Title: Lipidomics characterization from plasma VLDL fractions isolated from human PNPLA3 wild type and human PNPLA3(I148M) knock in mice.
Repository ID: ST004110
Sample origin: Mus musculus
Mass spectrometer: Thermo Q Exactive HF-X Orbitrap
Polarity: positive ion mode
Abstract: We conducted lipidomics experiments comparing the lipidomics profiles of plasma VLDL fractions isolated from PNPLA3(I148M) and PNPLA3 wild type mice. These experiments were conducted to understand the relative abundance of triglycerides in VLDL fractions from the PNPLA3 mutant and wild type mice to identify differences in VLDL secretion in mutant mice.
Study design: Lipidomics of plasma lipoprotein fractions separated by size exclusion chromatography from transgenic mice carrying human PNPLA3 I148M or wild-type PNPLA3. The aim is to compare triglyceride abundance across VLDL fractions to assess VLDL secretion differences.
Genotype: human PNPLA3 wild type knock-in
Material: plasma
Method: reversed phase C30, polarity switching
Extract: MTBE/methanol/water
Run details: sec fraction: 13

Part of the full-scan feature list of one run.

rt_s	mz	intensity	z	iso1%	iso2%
1173	217.1197	1.3e5	-	-	-
1173	222.1348	1.3e5	-	-	-
1174	947.7110	3.0e5	1	73	-
1174	866.7238	2.1e5	1	85	-
1174	207.1492	1.7e5	-	-	-
1174	274.2012	1.2e5	-	-	-
1174	634.6334	1.2e5	-	-	-
1174	270.1424	1.2e5	-	-	-
1175	791.6917	1.6e5	-	-	-
1175	669.6281	1.4e5	-	-	-
1175	267.1928	1.3e5	-	-	-
1176	997.7261	2.1e5	-	-	-
1176	252.1810	1.8e5	-	-	-
1176	224.1500	1.8e5	-	-	-
1176	240.1530	1.3e5	-	-	-
1177	633.6306	2.4e5	-	-	-
1177	252.1447	1.8e5	-	-	-
1177	477.4780	1.7e5	-	-	-
1177	262.1131	1.4e5	-	-	-
1178	689.6928	1.4e5	-	-	-
1179	816.7096	3.1e5	1	66	-
1179	264.1811	1.3e5	-	-	-
1179	740.7004	1.3e5	-	-	-
1180	443.1830	3.5e5	-	-	-
1180	272.1548	3.1e5	-	-	-
1180	430.3642	1.8e5	-	-	-
1180	279.1576	1.2e5	-	-	-
1180	261.1962	1.2e5	-	-	-
1180	289.2384	1.1e5	-	-	-
1181	257.1360	1.9e5	-	-	-
1181	282.1174	1.6e5	-	-	-
1181	785.6878	1.4e5	-	-	-
1181	270.1425	1.4e5	-	-	-
1182	897.6951	2.1e5	-	-	-
1182	894.7460	2.0e5	-	-	-
1182	240.1808	1.4e5	-	-	-
1182	210.0985	1.3e5	-	-	-
1182	323.2187	1.3e5	-	-	-
1182	369.3495	1.2e5	-	-	-
1182	312.1655	1.1e5	-	-	-
1183	235.1914	1.4e5	-	-	-
1183	297.2034	1.4e5	-	-	-
1183	321.2644	1.3e5	-	-	-
1183	413.3238	1.1e5	-	-	-
1183	335.9783	1.0e5	-	-	-
1184	272.1856	1.4e5	-	-	-
1184	286.2376	1.4e5	-	-	-
1184	496.3848	1.3e5	-	-	-
1184	329.1569	1.3e5	-	-	-
1184	634.6333	1.2e5	-	-	-
1184	277.2020	1.2e5	-	-	-
1184	215.1389	1.1e5	-	-	-
1185	801.4949	1.3e5	-	-	-
1185	251.1252	1.2e5	-	-	-
1186	740.5777	1.8e5	-	-	-
1186	357.1518	1.4e5	-	-	-
1186	204.1238	1.3e5	-	-	-
1186	302.2335	1.2e5	-	-	-
1186	228.1457	1.2e5	-	-	-
1186	339.2503	1.1e5	-	-	-
1187	311.1826	1.8e5	-	-	-
1187	229.1047	1.6e5	-	-	-
1187	243.0193	1.5e5	-	-	-
1188	973.7271	2.9e5	1	57	-
1188	311.1443	1.7e5	-	-	-
1188	497.4246	1.3e5	-	-	-
1189	214.1801	1.6e5	-	-	-
1189	230.1751	1.6e5	-	-	-
1189	263.1866	1.3e5	-	-	-
1190	281.1721	1.5e5	-	-	-
1191	211.1691	1.2e5	-	-	-
1192	847.6783	1.7e5	-	-	-
1192	216.1595	1.5e5	-	-	-
1192	429.3188	1.5e5	-	-	-
1192	230.2479	1.3e5	-	-	-
1192	293.2086	1.3e5	-	-	-
1192	228.1456	1.2e5	-	-	-
1193	873.6947	4.6e5	1	65	-
1193	210.0849	1.3e5	-	-	-
1193	513.4195	1.1e5	-	-	-
1193	897.6947	2.2e5	1	82	-
1193	369.2611	1.0e5	-	-	-
1194	414.2697	2.1e5	-	-	-
1194	939.7764	1.9e5	-	-	-
1194	740.7026	1.8e5	-	-	-
1194	295.2242	1.3e5	-	-	-
1194	305.1573	1.3e5	-	-	-
1194	301.1260	1.3e5	-	-	-
1194	309.1671	1.2e5	-	-	-
1194	360.3236	1.1e5	-	-	-
1195	989.7953	3.0e5	1	49	-
1195	283.2243	2.8e5	-	-	-
1195	212.1394	1.5e5	-	-	-
1195	373.1831	1.4e5	-	-	-
1195	321.2642	1.4e5	-	-	-
1195	240.1898	1.2e5	-	-	-
1195	368.3157	1.1e5	-	-	-
1196	215.0791	3.7e5	-	-	-
1196	689.6428	1.9e5	-	-	-
1196	255.1449	1.7e5	-	-	-
1196	222.1348	1.6e5	-	-	-
1196	325.2598	1.6e5	-	-	-
1196	209.1649	1.5e5	-	-	-
1196	271.1764	1.5e5	-	-	-
1197	942.7552	3.2e5	1	75	-
1197	452.3583	1.7e5	-	-	-
1197	384.3472	1.6e5	-	-	-
1197	341.2298	1.6e5	-	-	-
1197	420.3320	1.4e5	-	-	-
1197	214.0499	1.3e5	-	-	-
1197	264.1809	1.3e5	-	-	-
1198	761.6722	2.1e5	-	-	-
1198	216.1456	1.6e5	-	-	-
1198	291.2539	1.4e5	-	-	-
1198	258.1561	1.4e5	-	-	-
1199	965.7925	3.5e5	1	55	-
1199	542.4267	2.0e5	-	-	-
1199	945.8314	1.6e5	-	-	-
1199	294.2277	1.4e5	-	-	-
1199	496.3847	1.3e5	-	-	-
1199	765.7192	1.3e5	-	-	-
1200	272.9696	1.8e5	-	-	-
1200	311.1447	1.5e5	-	-	-
1200	965.7003	2.0e5	-	-	-
1200	245.1361	1.8e5	-	-	-
1200	257.1360	1.6e5	-	-	-
1200	766.7181	1.6e5	-	-	-
1200	675.6587	1.5e5	-	-	-
1200	243.1816	1.5e5	-	-	-
1200	279.1438	1.4e5	-	-	-
1200	659.5141	1.3e5	-	-	-
1200	339.2138	1.3e5	-	-	-
1200	706.5940	1.2e5	-	-	-
1201	235.1552	2.5e5	-	-	-
1201	510.4035	1.5e5	-	-	-
1201	688.5210	1.4e5	-	-	-
1201	477.4781	1.3e5	-	-	-
1201	634.6336	1.3e5	-	-	-
1202	437.1933	2.4e5	-	-	-
1202	444.3237	1.5e5	-	-	-
1202	430.3642	1.4e5	-	-	-
1202	645.6657	1.3e5	-	-	-
1203	215.1755	1.7e5	-	-	-
1203	740.5782	1.6e5	-	-	-
1204	814.7148	1.9e5	-	-	-
1204	278.1600	1.5e5	-	-	-
1204	407.3347	1.4e5	-	-	-
1204	341.1115	1.3e5	-	-	-
1204	243.0193	1.2e5	-	-	-
1205	226.9515	3.1e5	-	-	-
1205	335.2190	1.6e5	-	-	-
1205	549.5366	1.6e5	-	-	-
1205	628.5000	1.5e5	-	-	-
1205	689.6925	1.5e5	-	-	-
1205	277.2022	1.4e5	-	-	-
1205	263.1866	1.3e5	-	-	-
1205	801.4944	1.3e5	-	-	-
1205	230.1752	1.2e5	-	-	-
1206	344.1761	3.3e5	-	-	-
1206	257.1607	2.0e5	-	-	-
1206	293.1721	1.5e5	-	-	-
1206	210.0985	1.4e5	-	-	-
1207	939.7771	1.9e5	-	-	-
1207	751.6332	1.7e5	-	-	-
1207	229.1048	1.6e5	-	-	-
1207	373.1833	1.4e5	-	-	-
1207	923.7115	2.3e5	1	74	-
1207	381.3403	1.6e5	-	-	-
1207	972.7903	1.5e5	-	-	-
1207	364.3054	1.4e5	-	-	-
1207	301.1262	1.4e5	-	-	-
1207	281.2335	1.1e5	-	-	-
1208	259.1517	1.3e5	-	-	-
1208	343.2456	1.2e5	-	-	-
1209	973.7268	3.3e5	-	-	-
1209	224.9440	1.7e5	-	-	-
1210	365.1922	1.3e5	-	-	-
1211	993.8135	2.0e5	-	-	-
1211	248.1868	1.8e5	-	-	-
1211	409.1982	1.8e5	-	-	-
1211	254.1610	1.4e5	-	-	-
1212	823.6797	4.0e5	1	54	-
1212	906.7559	3.1e5	1	74	-
1212	932.7716	2.4e5	-	-	-
1212	497.4244	1.2e5	-	-	-
1214	246.1203	1.8e5	-	-	-
1214	644.4951	1.8e5	-	-	-
1214	882.7548	1.7e5	-	-	-
1214	360.1803	1.5e5	-	-	-
1214	686.6563	1.4e5	-	-	-
1214	293.2086	1.4e5	-	-	-
1214	295.2491	1.8e5	-	-	-
1214	210.1601	1.8e5	-	-	-
1215	915.7768	3.0e5	1	63	-
1215	216.1594	1.5e5	-	-	-
1216	350.2663	3.6e5	-	-	-
1216	619.5961	3.5e5	-	-	-
1216	313.1167	2.1e5	-	-	-
1216	372.2802	1.9e5	-	-	-
1216	323.2190	1.6e5	-	-	-
1216	270.1426	1.6e5	-	-	-
1217	240.1706	2.1e5	-	-	-
1217	231.1350	2.1e5	-	-	-
1217	430.3642	1.8e5	-	-	-
1217	339.2139	1.7e5	-	-	-
1217	740.5778	1.5e5	-	-	-
1218	880.7196	3.6e5	1	42	-
1218	891.6848	3.3e5	-	-	-
1218	975.7421	2.3e5	-	-	-
1218	746.5634	1.6e5	-	-	-
1218	549.5367	1.3e5	-	-	-
1219	965.7926	4.7e5	1	96	-
1219	996.8026	1.9e5	-	-	-
1220	244.1404	1.9e5	-	-	-
1220	740.7017	1.7e5	-	-	-
1220	204.1241	1.7e5	-	-	-
1220	559.5567	1.6e5	-	-	-
1220	477.4781	1.5e5	-	-	-
1220	212.1757	1.5e5	-	-	-
1220	251.1253	1.5e5	-	-	-
1220	213.1710	1.4e5	-	-	-
1221	949.7263	3.7e5	1	75	-
1221	390.2979	2.1e5	-	-	-
1221	261.1961	1.7e5	-	-	-
1221	313.1982	1.7e5	-	-	-
1221	217.1198	1.6e5	-	-	-
1221	230.1751	1.3e5	-	-	-
1222	917.6999	4.0e5	1	62	-
1222	759.6732	2.4e5	-	-	-
1222	283.2128	2.2e5	-	-	-
1222	282.1176	2.1e5	-	-	-
1222	257.1358	1.9e5	-	-	-
1222	294.9388	1.9e5	-	-	-
1222	224.1875	1.8e5	-	-	-
1222	212.1396	1.7e5	-	-	-
1222	414.2697	1.5e5	-	-	-
1223	517.2565	3.7e5	-	-	-
1223	882.7559	3.1e5	1	61	-
1223	409.3120	2.9e5	-	-	-
1223	226.0991	2.3e5	-	-	-
1223	287.1465	2.1e5	-	-	-
1223	311.1826	1.9e5	-	-	-
1223	338.2174	1.8e5	-	-	-
1223	297.1670	1.7e5	-	-	-
1223	337.1606	1.6e5	-	-	-
1223	222.1347	1.5e5	-	-	-
1223	214.1802	1.4e5	-	-	-
1224	323.1452	1.8e5	-	-	-
1224	277.2021	1.7e5	-	-	-
1224	378.3210	1.6e5	-	-	-
1225	406.3291	3.7e5	-	-	-
1225	241.1294	2.3e5	-	-	-
1226	374.3027	4.4e5	-	-	-
1226	551.2408	2.5e5	-	-	-
1226	679.6353	2.3e5	-	-	-
1226	719.6505	2.1e5	-	-	-
1226	224.1499	1.9e5	-	-	-
1226	286.2375	1.5e5	-	-	-
1226	243.0194	1.4e5	-	-	-
1227	510.4043	2.6e5	-	-	-
1227	237.1336	2.3e5	-	-	-
1227	308.2431	2.1e5	-	-	-
1227	325.1983	2.0e5	-	-	-
1227	230.2479	1.3e5	-	-	-
1228	967.7165	3.0e5	1	62	-
1228	891.6845	2.7e5	-	-	-
1228	239.0801	2.6e5	-	-	-
1228	224.9459	2.4e5	-	-	-
1228	932.9208	2.3e5	-	-	-
1228	469.3933	2.3e5	-	-	-
1228	313.9962	2.2e5	-	-	-
1228	313.1619	2.2e5	-	-	-
1228	875.7559	2.0e5	-	-	-
1228	590.6067	1.9e5	-	-	-
1228	974.8044	3.0e5	1	60	85
1228	806.7241	2.7e5	-	-	-
1228	725.6879	2.5e5	-	-	-
1228	236.6913	2.3e5	-	-	-
1228	931.9177	2.3e5	-	-	-
1228	213.1710	2.1e5	-	-	-
1228	320.2558	1.8e5	-	-	-
1228	673.6974	1.8e5	-	-	-
1228	266.1475	1.7e5	-	-	-
1228	615.4878	1.7e5	-	-	-
1228	452.3582	1.7e5	-	-	-
1228	217.6842	1.5e5	-	-	-
1228	360.1805	1.5e5	-	-	-
1229	230.1874	4.1e5	-	-	-
1229	973.8666	3.8e5	1	64	-
1229	963.8138	3.5e5	1	63	-
1229	739.5725	3.4e5	-	-	-
1229	952.8894	2.8e5	-	-	-
1229	207.1492	2.0e5	-	-	-
1229	291.2538	1.8e5	-	-	-
1229	372.2802	1.5e5	-	-	-
1230	988.8146	3.5e5	-	-	-
1230	230.1947	2.8e5	-	-	-
1230	230.4384	2.7e5	-	-	-
1230	268.1761	2.3e5	-	-	-
1230	252.1449	1.9e5	-	-	-
1230	278.1603	1.6e5	-	-	-
1230	765.7200	1.6e5	-	-	-
1230	791.6900	1.6e5	-	-	-
1230	272.1856	1.6e5	-	-	-
1230	243.1815	1.5e5	-	-	-
1231	951.8850	2.4e5	-	-	-
1231	369.2977	2.3e5	-	-	-
1231	269.1606	2.3e5	-	-	-
1231	311.2556	2.2e5	-	-	-
1231	319.2842	2.1e5	-	-	-
1231	686.6562	1.7e5	-	-	-
1232	313.1167	2.1e5	-	-	-
1232	248.1241	2.0e5	-	-	-
1232	255.1450	1.7e5	-	-	-
1233	760.6662	4.7e5	-	-	-
1233	259.1517	1.8e5	-	-	-
1233	293.1721	1.8e5	-	-	-
1233	248.1869	1.5e5	-	-	-
1234	213.1096	3.9e5	-	-	-
1234	227.1001	3.6e5	-	-	-
1234	863.7108	3.1e5	1	62	-
1234	280.1760	2.0e5	-	-	-
1234	667.6623	1.5e5	-	-	-
1234	261.2424	1.4e5	-	-	-
1234	279.1439	1.3e5	-	-	-
1235	989.8636	2.7e5	1	65	-
1235	744.6741	1.9e5	-	-	-
1235	339.2503	1.2e5	-	-	-
1236	392.3134	3.3e5	-	-	-
1236	770.6903	2.4e5	-	-	-
1236	354.2851	1.4e5	-	-	-
1237	310.2351	4.7e5	-	-	-
1237	279.1579	1.9e5	-	-	-
1238	226.1298	1.9e5	-	-	-
1238	477.4782	1.6e5	-	-	-
1238	438.2277	1.6e5	-	-	-
1238	356.2853	1.5e5	-	-	-
1239	943.7171	3.1e5	1	61	-
1239	432.2806	1.9e5	-	-	-
1239	266.1474	1.6e5	-	-	-
1239	271.1764	1.6e5	-	-	-
1239	263.1490	1.4e5	-	-	-
1240	953.7551	3.7e5	-	-	-
1240	365.1924	1.9e5	-	-	-
1240	751.6334	1.7e5	-	-	-
1240	230.6916	1.7e5	-	-	-
1240	662.6649	1.6e5	-	-	-
1240	644.4945	1.6e5	-	-	-
1240	311.1443	1.3e5	-	-	-
1240	321.2639	1.1e5	-	-	-
1241	917.7008	4.5e5	1	51	-
1241	224.1876	2.7e5	-	-	-
1241	224.1945	2.3e5	-	-	-
1241	425.3664	2.1e5	-	-	-
1241	430.3641	1.9e5	-	-	-
1241	385.2925	1.8e5	-	-	-
1241	210.1601	1.8e5	-	-	-
1241	224.4387	1.8e5	-	-	-
1241	1071.9406	1.7e5	-	-	-
1241	963.8129	1.7e5	-	-	-
1241	264.1809	1.5e5	-	-	-
1242	1019.8401	2.6e5	-	-	-
1242	761.6720	2.5e5	-	-	-
1242	964.8136	2.4e5	-	-	-
1243	204.1173	3.1e5	-	-	-
1243	268.1762	2.5e5	-	-	-
1243	343.2242	2.1e5	-	-	-
1243	432.2380	2.1e5	-	-	-
1243	226.1912	3.9e5	-	-	-
1243	364.3421	3.4e5	-	-	-
1243	295.1876	2.7e5	-	-	-
1243	294.1550	2.5e5	-	-	-
1243	266.1727	2.4e5	-	-	-
1243	331.2091	2.4e5	-	-	-
1243	270.1425	1.9e5	-	-	-
1243	268.1399	1.8e5	-	-	-
1243	372.2801	1.7e5	-	-	-
1243	210.0986	1.7e5	-	-	-
1244	207.0853	3.2e5	-	-	-
1244	265.1656	2.9e5	-	-	-
1244	301.1620	2.6e5	-	-	-
1244	214.1802	2.0e5	-	-	-
1244	215.1755	1.8e5	-	-	-
1244	293.2087	1.7e5	-	-	-
1244	420.3321	1.7e5	-	-	-
1244	466.3765	1.6e5	-	-	-
1245	211.6840	3.9e5	-	-	-
1245	243.1452	3.2e5	-	-	-
1245	211.6901	2.6e5	-	-	-
1245	573.4882	2.6e5	-	-	-
1245	549.4864	2.5e5	-	-	-
1245	381.1494	2.2e5	-	-	-
1245	221.1759	2.2e5	-	-	-
1245	255.2179	2.0e5	-	-	-
1245	453.3254	2.0e5	-	-	-
1245	645.6660	1.7e5	-	-	-
1245	337.2342	1.7e5	-	-	-
1246	913.7978	4.3e5	-	-	-
1246	889.7990	3.7e5	-	-	-
1246	207.1603	3.4e5	-	-	-
